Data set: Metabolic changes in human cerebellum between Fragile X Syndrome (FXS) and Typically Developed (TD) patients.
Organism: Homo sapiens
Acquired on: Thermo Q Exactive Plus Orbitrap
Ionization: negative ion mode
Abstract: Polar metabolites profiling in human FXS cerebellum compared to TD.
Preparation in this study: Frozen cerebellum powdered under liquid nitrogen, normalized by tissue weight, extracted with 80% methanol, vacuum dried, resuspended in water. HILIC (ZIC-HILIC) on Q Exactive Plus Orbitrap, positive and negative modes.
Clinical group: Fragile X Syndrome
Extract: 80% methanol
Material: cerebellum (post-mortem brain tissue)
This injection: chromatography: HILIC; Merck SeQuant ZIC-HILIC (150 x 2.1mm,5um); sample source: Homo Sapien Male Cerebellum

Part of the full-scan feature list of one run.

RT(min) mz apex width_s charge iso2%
14.95 210.078 2.7e4 13 - -
14.95 212.094 2.6e4 6 - -
14.95 135.030 2.5e4 7 - -
14.95 96.055 2.3e4 9 - -
14.98 92.928 1.7e5 17 - -
14.98 136.051 1.4e5 7 - -
14.98 175.062 9.3e4 16 - -
14.98 127.050 3.0e4 19 - -
14.98 99.044 2.4e4 25 - -
14.98 137.940 2.3e4 22 - -
15.03 84.008 1.4e5 10 - -
15.03 93.008 4.1e4 10 - -
15.03 184.062 3.0e4 9 - -
15.10 80.964 2.2e5 7 - -
15.10 118.008 3.0e4 94 - -
15.12 114.933 2.1e5 7 - -
15.12 131.035 1.3e5 6 - -
15.12 184.967 2.6e4 90 - -
15.12 116.931 2.4e4 7 - -
15.12 172.970 2.4e4 45 - -
15.12 116.034 2.4e4 20 - -
15.12 147.027 2.3e4 9 - -
15.12 191.019 2.3e4 6 - -
15.15 136.050 1.5e5 6 - -
15.15 127.050 3.1e4 6 - -
15.15 95.979 2.9e4 83 - -
15.15 244.084 2.3e4 4 - -
15.17 183.138 2.6e4 19 - -
15.20 122.032 2.3e4 51 - -
15.22 186.078 1.1e5 10 - -
15.22 176.046 4.0e4 6 - -
15.22 196.062 3.8e4 10 - -
15.22 183.067 3.7e4 4 - -
15.22 133.059 3.6e4 9 - -
15.22 127.039 2.2e4 62 - -
15.23 244.084 2.3e4 6 - -
15.25 157.051 1.9e5 7 - -
15.25 150.066 1.8e5 7 - -
15.25 175.062 1.7e5 10 - -
15.25 159.067 1.7e5 10 - -
15.25 92.024 1.7e5 7 - -
15.25 171.067 1.7e5 16 - -
15.25 121.040 1.6e5 65 - -
15.25 107.024 1.5e5 6 - -
15.25 133.051 1.5e5 7 - -
15.25 130.040 1.4e5 12 - -
15.25 162.066 1.3e5 7 - -
15.25 118.040 1.3e5 16 - -
15.25 189.077 1.3e5 10 - -
15.25 108.019 1.2e5 10 - -
15.25 124.050 1.2e5 7 - -
15.25 147.067 1.2e5 7 - -
15.25 177.077 1.1e5 7 - -
15.25 187.062 1.0e5 10 - -
15.25 173.046 9.9e4 7 - -
15.25 172.062 9.4e4 9 - -
15.25 164.046 9.0e4 7 - -
15.25 198.078 8.7e4 7 - -
15.25 146.035 8.3e4 10 - -
15.25 201.078 8.0e4 7 - -
15.25 93.008 7.7e4 10 - -
15.25 144.056 7.0e4 7 - -
15.25 184.062 7.0e4 7 - -
15.25 133.040 6.9e4 10 - -
15.25 138.066 6.8e4 7 - -
15.25 116.024 6.4e4 10 - -
15.25 190.073 6.4e4 10 - -
15.25 191.057 6.3e4 10 - -
15.25 140.045 6.2e4 7 - -
15.25 108.056 5.6e4 6 - -
15.25 135.055 5.5e4 10 - -
15.25 135.030 5.4e4 6 - -
15.25 174.067 5.3e4 6 - -
15.25 214.073 5.2e4 10 - -
15.25 228.089 5.0e4 6 - -
15.25 200.057 5.0e4 10 - -
15.25 225.089 4.7e4 3 - -
15.25 210.078 4.7e4 10 - -
15.25 160.062 4.7e4 6 - -
15.25 134.071 4.6e4 19 - -
15.25 138.030 4.4e4 10 - -
15.25 191.093 4.2e4 10 - -
15.25 179.056 3.9e4 7 - -
15.25 193.072 3.9e4 10 - -
15.25 229.084 3.7e4 3 - -
15.25 151.062 3.6e4 6 - -
15.25 230.104 3.6e4 4 - -
15.25 212.094 3.5e4 10 - -
15.25 158.035 3.5e4 6 - -
15.25 135.067 3.4e4 6 - -
15.25 159.030 3.4e4 10 - -
15.25 161.082 3.3e4 6 - -
15.25 255.100 3.3e4 6 - -
15.25 156.056 3.2e4 7 - -
15.25 165.077 3.0e4 15 - -
15.25 230.068 2.7e4 3 - -
15.25 96.055 2.6e4 6 - -
15.25 242.105 2.5e4 6 - -
15.25 138.019 2.5e4 32 - -
15.25 154.061 2.4e4 9 - -
